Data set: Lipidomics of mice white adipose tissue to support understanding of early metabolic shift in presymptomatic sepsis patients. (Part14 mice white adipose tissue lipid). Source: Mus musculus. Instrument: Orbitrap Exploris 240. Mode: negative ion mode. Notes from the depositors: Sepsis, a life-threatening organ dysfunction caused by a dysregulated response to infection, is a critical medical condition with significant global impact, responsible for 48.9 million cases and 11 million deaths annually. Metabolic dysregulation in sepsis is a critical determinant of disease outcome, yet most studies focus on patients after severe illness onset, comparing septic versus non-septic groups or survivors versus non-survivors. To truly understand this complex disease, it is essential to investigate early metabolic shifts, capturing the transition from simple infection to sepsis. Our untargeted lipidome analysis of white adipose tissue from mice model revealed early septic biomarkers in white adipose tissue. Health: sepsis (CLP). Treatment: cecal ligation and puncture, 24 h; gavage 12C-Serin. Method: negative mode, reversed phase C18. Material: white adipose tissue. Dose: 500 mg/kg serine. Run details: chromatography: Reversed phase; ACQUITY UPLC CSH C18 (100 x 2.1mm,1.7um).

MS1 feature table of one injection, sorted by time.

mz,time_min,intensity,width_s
451.016,0.83,4.1e5,3
612.024,0.83,3.7e5,3
820.108,0.83,3.5e5,3
407.933,0.83,3.4e5,4
434.010,0.83,3.2e5,3
417.046,0.83,3.0e5,3
682.054,0.83,2.8e5,3
283.066,0.83,2.6e5,3
445.041,0.83,2.5e5,3
459.912,0.83,2.1e5,4
469.022,0.83,2.1e5,3
461.909,0.83,1.8e5,4
436.008,0.83,1.3e5,3
493.063,0.83,1.1e5,3
423.982,0.83,1.1e5,3
540.116,0.84,5.2e5,2
469.941,0.84,3.5e5,4
444.040,0.84,2.6e5,3
311.223,0.84,1.8e5,5
432.936,0.84,1.5e5,3
236.759,0.84,1.2e5,40
477.964,0.85,6.3e5,7
459.039,0.85,5.8e5,7
487.993,0.85,4.6e5,7
511.162,0.85,4.5e5,3
346.054,0.85,2.5e5,3
494.110,0.85,2.5e5,3
338.022,0.85,2.5e5,3
336.025,0.87,7.0e5,3
327.993,0.87,5.6e5,3
309.207,0.87,1.5e5,4
642.033,0.88,7.0e5,2
311.169,0.88,5.3e5,12
568.128,0.88,4.8e5,3
623.108,0.88,3.6e5,3
606.103,0.88,1.3e5,3
451.966,0.89,7.0e5,4
470.978,0.89,5.3e5,4
507.983,0.89,5.2e5,4
456.005,0.89,4.8e5,4
497.954,0.89,4.8e5,4
460.949,0.89,3.9e5,4
525.988,0.89,3.9e5,4
299.026,0.89,3.6e5,5
497.034,0.89,3.3e5,3
716.052,0.89,2.4e5,3
479.029,0.89,2.2e5,3
651.122,0.89,2.1e5,3
678.080,0.89,2.1e5,3
445.059,0.89,2.0e5,3
421.226,0.89,1.8e5,5
592.077,0.89,1.6e5,3
314.079,0.89,1.4e5,3
480.962,0.89,1.2e5,6
502.008,0.89,1.1e5,7
473.054,0.90,3.2e5,4
515.959,0.90,3.0e5,3
297.047,0.90,2.6e5,6
474.991,0.90,2.4e5,4
462.946,0.90,2.2e5,3
403.048,0.90,1.9e5,3
464.962,0.90,1.4e5,8
491.979,0.90,1.1e5,4
619.786,0.90,1.0e5,22
378.918,0.90,1.0e5,9
322.887,0.90,9.9e4,11
489.014,0.91,4.3e5,3
497.910,0.91,1.8e5,3
740.042,0.91,1.8e5,3
535.019,0.91,1.7e5,5
741.043,0.91,1.5e5,3
666.060,0.92,6.5e5,3
507.938,0.92,2.5e5,3
592.041,0.92,1.2e5,3
427.921,0.93,2.1e5,4
431.961,0.93,1.7e5,3
210.012,0.93,1.2e5,4
456.963,0.93,1.2e5,3
421.932,0.93,1.1e5,3
473.074,0.94,1.0e5,5
491.998,0.95,9.7e4,5
223.839,0.95,9.0e4,32
681.076,0.97,5.9e5,3
325.184,0.97,5.9e5,7
462.946,0.97,1.7e5,5
402.973,0.97,1.7e5,3
293.179,0.97,1.5e5,4
443.935,0.97,1.4e5,3
533.059,1.00,1.2e5,7
233.155,1.00,1.0e5,3
313.078,1.02,6.9e5,5
519.005,1.02,9.9e4,4
359.083,1.02,9.0e4,3
489.050,1.03,4.2e5,4
507.975,1.03,3.7e5,4
518.004,1.03,1.6e5,3
493.923,1.03,1.4e5,5
562.012,1.03,1.3e5,7
295.228,1.04,4.7e5,5
475.052,1.04,9.0e4,6
